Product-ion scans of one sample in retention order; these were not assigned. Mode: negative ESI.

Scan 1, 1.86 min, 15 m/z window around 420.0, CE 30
{52.56 = 408; 62.85 = 459; 67.23 = 440; 76.78 = 419; 84.32 = 523; 91.76 = 999; 146.96 = 636; 147.56 = 476; 156.27 = 490; 173.00 = 489; 252.35 = 539; 277.69 = 589; 350.89 = 562; 360.25 = 540}

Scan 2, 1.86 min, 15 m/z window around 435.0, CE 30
{51.81 = 664; 57.01 = 696; 64.29 = 632; 79.60 = 764; 86.75 = 719; 88.41 = 735; 114.53 = 815; 133.43 = 861; 146.96 = 999; 222.74 = 779; 238.64 = 944; 325.05 = 835; 346.87 = 788}

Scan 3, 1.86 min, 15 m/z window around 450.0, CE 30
{57.01 = 711; 65.68 = 875; 117.45 = 792; 153.97 = 958; 251.89 = 999; 281.26 = 896; 434.04 = 966}

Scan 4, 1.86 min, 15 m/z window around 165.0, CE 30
{68.99 = 136; 74.99 = 115; 76.97 = 68; 83.01 = 999; 84.02 = 54; 90.97 = 400; 94.98 = 114; 97.06 = 69; 102.99 = 338; 103.99 = 54; 104.99 = 296; 116.93 = 99; 118.96 = 710; 123.04 = 169; 130.98 = 368; 131.98 = 87; 132.98 = 579; 134.96 = 144; 136.97 = 56; 146.96 = 315; 148.96 = 185; 150.94 = 442; 151.00 = 62; 152.97 = 253; 153.97 = 45; 154.95 = 614; 164.94 = 144; 164.95 = 79}

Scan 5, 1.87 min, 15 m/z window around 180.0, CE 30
{74.99 = 31; 76.97 = 31; 90.97 = 119; 104.99 = 51; 118.96 = 524; 119.05 = 65; 146.96 = 999; 148.96 = 74; 150.94 = 131; 154.95 = 606; 155.95 = 74; 156.94 = 53; 164.94 = 175; 168.95 = 224; 168.96 = 92; 172.96 = 97; 174.95 = 67; 178.93 = 125; 179.07 = 251}

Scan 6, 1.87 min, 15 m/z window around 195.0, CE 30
{74.99 = 115; 89.01 = 55; 90.97 = 341; 104.99 = 228; 118.96 = 265; 130.99 = 45; 134.96 = 44; 148.96 = 238; 150.94 = 182; 150.96 = 59; 152.97 = 97; 154.95 = 51; 156.94 = 53; 160.98 = 49; 162.98 = 120; 164.94 = 999; 166.93 = 61; 168.95 = 301; 168.96 = 142; 176.89 = 50; 176.93 = 93; 176.96 = 180; 178.93 = 196; 178.95 = 260; 182.91 = 57; 190.92 = 207; 192.93 = 65; 194.90 = 148}

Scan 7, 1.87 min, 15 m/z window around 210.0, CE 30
{74.99 = 88; 90.97 = 127; 102.99 = 53; 104.99 = 121; 118.96 = 195; 132.98 = 84; 134.96 = 124; 144.01 = 91; 148.96 = 121; 152.97 = 185; 162.95 = 91; 162.98 = 50; 164.94 = 309; 168.95 = 77; 176.96 = 253; 178.95 = 204; 180.96 = 999; 181.97 = 210; 182.96 = 216; 189.02 = 61; 190.92 = 72; 192.93 = 145; 194.93 = 138; 196.92 = 53; 196.94 = 96; 204.03 = 107; 204.95 = 54; 208.96 = 51}

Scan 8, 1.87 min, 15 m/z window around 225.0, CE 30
{74.99 = 33; 90.97 = 57; 94.98 = 58; 102.99 = 50; 104.99 = 48; 118.96 = 162; 132.98 = 36; 146.96 = 86; 150.94 = 86; 164.94 = 161; 168.95 = 115; 176.96 = 92; 178.93 = 355; 178.95 = 63; 190.92 = 41; 192.93 = 247; 196.94 = 999; 197.94 = 57; 198.94 = 50; 204.95 = 72; 206.95 = 37; 210.90 = 189; 212.90 = 39; 218.91 = 39; 220.93 = 58; 222.93 = 36; 224.91 = 110; 224.94 = 104}

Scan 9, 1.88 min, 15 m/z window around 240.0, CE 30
{74.99 = 203; 90.97 = 231; 102.99 = 413; 104.99 = 242; 118.96 = 654; 130.98 = 296; 132.98 = 419; 146.96 = 631; 164.94 = 617; 168.95 = 241; 176.96 = 476; 178.95 = 347; 192.93 = 999; 194.93 = 467; 196.94 = 553; 204.95 = 877; 206.95 = 580; 208.91 = 254; 210.90 = 541; 210.96 = 293; 212.94 = 216; 218.97 = 270; 220.93 = 515; 222.93 = 404; 224.91 = 627; 236.92 = 201; 236.98 = 221; 237.08 = 635}

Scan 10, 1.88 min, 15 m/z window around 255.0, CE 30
{90.97 = 136; 102.99 = 245; 118.96 = 718; 130.98 = 338; 132.98 = 216; 146.96 = 999; 164.94 = 205; 174.95 = 234; 190.92 = 112; 192.93 = 433; 194.93 = 110; 204.95 = 176; 206.95 = 98; 208.91 = 157; 210.90 = 567; 212.90 = 120; 220.93 = 713; 222.93 = 201; 224.91 = 271; 224.92 = 98; 229.01 = 89; 232.95 = 295; 234.95 = 124; 238.90 = 270; 240.90 = 95; 248.92 = 168; 252.90 = 221; 255.23 = 221}

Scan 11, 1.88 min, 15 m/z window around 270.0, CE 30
{90.97 = 47; 102.99 = 38; 108.04 = 31; 118.96 = 378; 132.98 = 75; 146.96 = 999; 156.01 = 122; 160.02 = 62; 164.94 = 54; 171.02 = 262; 174.95 = 518; 190.92 = 54; 192.93 = 177; 208.91 = 42; 220.93 = 231; 222.93 = 52; 224.91 = 53; 234.95 = 31; 236.91 = 39; 238.91 = 68; 239.05 = 126; 248.92 = 274; 252.90 = 32; 256.89 = 30; 266.06 = 136}

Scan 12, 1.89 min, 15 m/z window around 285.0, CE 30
{90.97 = 149; 118.96 = 291; 130.98 = 355; 132.98 = 192; 146.96 = 999; 161.02 = 130; 173.02 = 198; 174.03 = 145; 174.95 = 662; 183.01 = 147; 190.92 = 131; 192.93 = 232; 201.02 = 372; 202.03 = 256; 208.91 = 137; 220.93 = 237; 222.93 = 177; 236.91 = 179; 238.91 = 154; 250.92 = 313; 252.92 = 238; 254.92 = 142; 262.94 = 220; 264.94 = 151; 278.92 = 221; 280.90 = 368; 282.89 = 203; 285.08 = 279}

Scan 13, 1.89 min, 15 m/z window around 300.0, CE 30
{59.65 = 45; 65.67 = 49; 74.78 = 46; 79.96 = 65; 83.01 = 125; 93.79 = 56; 100.60 = 55; 118.97 = 219; 121.43 = 47; 142.88 = 52; 146.96 = 999; 163.37 = 49; 174.96 = 822; 183.01 = 261; 214.93 = 119; 220.93 = 63; 222.93 = 72; 238.91 = 103; 240.90 = 51; 241.12 = 49; 248.92 = 51; 250.92 = 249; 266.90 = 59; 278.92 = 269; 280.92 = 72; 298.87 = 129; 299.09 = 501; 300.10 = 118}

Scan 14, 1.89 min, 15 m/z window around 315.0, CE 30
{56.21 = 231; 70.01 = 340; 73.26 = 349; 76.67 = 320; 78.46 = 268; 85.97 = 337; 87.91 = 294; 118.96 = 447; 144.93 = 310; 146.96 = 663; 147.28 = 332; 183.01 = 999; 214.63 = 357; 218.91 = 470; 224.93 = 404; 236.90 = 760; 238.91 = 488; 264.90 = 776; 280.92 = 373; 282.90 = 439; 298.87 = 955; 300.87 = 331; 313.11 = 999}

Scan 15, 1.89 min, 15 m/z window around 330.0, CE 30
{58.08 = 202; 65.28 = 243; 74.99 = 225; 76.26 = 230; 157.94 = 244; 167.77 = 259; 176.95 = 295; 179.07 = 249; 216.92 = 271; 250.93 = 345; 274.89 = 442; 278.92 = 999; 294.90 = 321; 298.87 = 575; 306.91 = 771; 308.91 = 359; 322.89 = 544; 326.87 = 747; 327.31 = 367}

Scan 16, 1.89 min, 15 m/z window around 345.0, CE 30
{70.94 = 294; 80.95 = 328; 93.76 = 334; 98.59 = 330; 104.82 = 321; 104.94 = 302; 111.64 = 300; 116.61 = 365; 146.96 = 547; 152.83 = 336; 155.81 = 351; 165.59 = 356; 177.02 = 999; 209.64 = 331; 232.68 = 395; 250.92 = 352; 294.90 = 405; 310.92 = 442; 339.89 = 343}

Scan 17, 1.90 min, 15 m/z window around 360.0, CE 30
{52.56 = 445; 54.99 = 504; 64.80 = 533; 65.04 = 516; 70.00 = 574; 72.87 = 517; 77.00 = 524; 89.38 = 509; 91.76 = 866; 120.96 = 487; 146.96 = 951; 176.96 = 747; 211.59 = 606; 233.81 = 631; 278.92 = 999; 334.91 = 737; 337.06 = 584; 348.75 = 603; 356.87 = 785; 358.85 = 921}

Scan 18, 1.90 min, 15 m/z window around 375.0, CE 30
{53.12 = 217; 60.55 = 236; 76.87 = 315; 80.52 = 250; 88.26 = 262; 122.36 = 300; 132.69 = 329; 146.96 = 536; 174.95 = 369; 177.99 = 301; 220.93 = 376; 234.64 = 278; 266.90 = 999; 281.33 = 320; 294.90 = 691; 358.84 = 466; 372.84 = 307}

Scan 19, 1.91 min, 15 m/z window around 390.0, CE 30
{63.94 = 302; 91.76 = 314; 146.96 = 999; 153.51 = 288; 157.30 = 315; 174.96 = 589; 192.22 = 291; 322.89 = 377; 343.45 = 417; 358.84 = 510; 382.86 = 402}

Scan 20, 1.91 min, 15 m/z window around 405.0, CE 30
{66.97 = 292; 73.28 = 304; 76.66 = 312; 81.02 = 308; 130.03 = 331; 146.96 = 987; 154.60 = 330; 174.96 = 999; 274.89 = 599; 346.89 = 394; 372.84 = 420; 382.86 = 512}

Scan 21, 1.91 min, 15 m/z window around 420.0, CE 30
{56.82 = 631; 66.76 = 571; 82.51 = 658; 105.99 = 640; 146.96 = 999; 174.96 = 664; 180.35 = 651; 292.63 = 770; 357.96 = 738; 392.53 = 768}

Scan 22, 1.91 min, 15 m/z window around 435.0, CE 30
{61.56 = 686; 71.71 = 894; 94.27 = 720; 170.14 = 999; 204.17 = 816; 250.32 = 988; 287.23 = 790; 342.44 = 886}

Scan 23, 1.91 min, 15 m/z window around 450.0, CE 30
{54.05 = 760; 60.08 = 780; 70.62 = 701; 71.10 = 727; 91.44 = 733; 135.13 = 770; 138.04 = 840; 150.84 = 752; 373.90 = 999; 444.02 = 875}

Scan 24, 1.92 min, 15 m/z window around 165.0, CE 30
{68.99 = 134; 74.99 = 104; 76.97 = 66; 83.01 = 999; 90.97 = 409; 94.98 = 116; 97.06 = 64; 102.99 = 361; 103.99 = 54; 104.99 = 297; 116.93 = 92; 118.96 = 791; 123.01 = 46; 123.04 = 183; 130.98 = 353; 131.98 = 62; 132.98 = 662; 134.96 = 129; 136.97 = 51; 146.96 = 299; 148.96 = 173; 150.94 = 407; 151.00 = 66; 152.97 = 257; 154.95 = 663; 154.97 = 57; 164.94 = 147; 164.95 = 86}

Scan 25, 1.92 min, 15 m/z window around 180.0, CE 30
{74.99 = 45; 76.97 = 35; 90.97 = 117; 118.96 = 569; 119.05 = 55; 146.96 = 999; 148.96 = 72; 150.94 = 149; 154.95 = 613; 155.95 = 55; 156.94 = 58; 159.06 = 52; 164.94 = 167; 168.95 = 204; 168.96 = 96; 172.96 = 76; 174.95 = 58; 178.93 = 150; 179.07 = 237}

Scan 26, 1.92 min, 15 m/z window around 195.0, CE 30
{74.99 = 135; 90.97 = 323; 104.99 = 265; 118.96 = 206; 119.00 = 44; 132.98 = 42; 148.96 = 255; 150.94 = 173; 152.97 = 58; 154.95 = 44; 155.95 = 55; 156.94 = 69; 160.98 = 49; 162.92 = 41; 162.98 = 110; 164.94 = 999; 166.93 = 95; 168.95 = 260; 168.96 = 120; 176.93 = 88; 176.96 = 154; 178.93 = 209; 178.95 = 317; 182.96 = 41; 190.92 = 254; 192.93 = 72; 192.95 = 42; 194.90 = 112}

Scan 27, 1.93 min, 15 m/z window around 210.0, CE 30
{74.99 = 65; 90.97 = 81; 102.99 = 58; 104.99 = 79; 118.96 = 188; 132.98 = 52; 134.96 = 103; 144.01 = 88; 148.96 = 123; 150.94 = 44; 152.97 = 155; 162.95 = 101; 164.94 = 262; 168.95 = 54; 176.96 = 231; 178.95 = 179; 180.96 = 999; 181.97 = 180; 182.96 = 179; 189.02 = 58; 190.92 = 55; 192.93 = 179; 194.93 = 98; 196.92 = 50; 196.94 = 75; 204.03 = 144; 208.93 = 53; 208.96 = 46}

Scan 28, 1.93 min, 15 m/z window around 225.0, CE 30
{74.99 = 40; 90.97 = 70; 94.98 = 45; 102.99 = 47; 118.96 = 176; 132.98 = 32; 146.96 = 77; 148.96 = 40; 150.94 = 75; 164.94 = 190; 168.95 = 100; 176.96 = 126; 178.93 = 341; 178.95 = 48; 190.92 = 42; 192.93 = 240; 194.93 = 49; 196.94 = 999; 197.94 = 66; 198.94 = 53; 204.95 = 82; 206.95 = 32; 210.90 = 152; 218.91 = 48; 220.93 = 45; 222.93 = 39; 224.91 = 96; 224.94 = 97}

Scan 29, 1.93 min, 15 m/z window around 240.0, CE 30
{74.99 = 199; 90.97 = 269; 102.99 = 402; 104.99 = 225; 118.96 = 799; 130.98 = 289; 132.98 = 301; 146.96 = 533; 148.96 = 184; 164.94 = 439; 168.95 = 189; 176.96 = 466; 178.95 = 382; 192.93 = 999; 194.93 = 384; 196.94 = 726; 204.95 = 928; 206.95 = 720; 210.90 = 524; 210.96 = 251; 218.97 = 267; 220.93 = 534; 222.93 = 439; 224.91 = 709; 224.93 = 216; 236.98 = 211; 237.08 = 628; 238.92 = 189}

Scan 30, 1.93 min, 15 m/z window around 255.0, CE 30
{90.97 = 103; 102.99 = 345; 118.96 = 640; 130.98 = 245; 132.98 = 193; 146.96 = 999; 164.94 = 260; 174.95 = 362; 176.96 = 68; 190.92 = 90; 192.93 = 428; 204.95 = 200; 206.95 = 137; 208.91 = 118; 210.90 = 470; 212.90 = 83; 214.93 = 74; 220.93 = 723; 222.93 = 251; 224.91 = 170; 224.92 = 80; 229.01 = 121; 232.95 = 321; 238.90 = 192; 240.90 = 67; 248.92 = 227; 252.90 = 194; 255.23 = 166}

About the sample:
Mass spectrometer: Thermo Q Exactive Orbitrap
Study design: Affinity purification of His-tagged E. coli essential enzymes and transcription factors overexpressed in E. coli, followed by LC-MS of co-purified endogenous small molecule ligands. Each bait protein was pulled down from cells grown in terrific broth, with standard mixes run for compound identification.
Material: small molecule standard mixes
Method: negative ion mode, C18 reversed phase
Run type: standard
Sample: sample source: standards (STD); pulldowngroup: standards
Dataset: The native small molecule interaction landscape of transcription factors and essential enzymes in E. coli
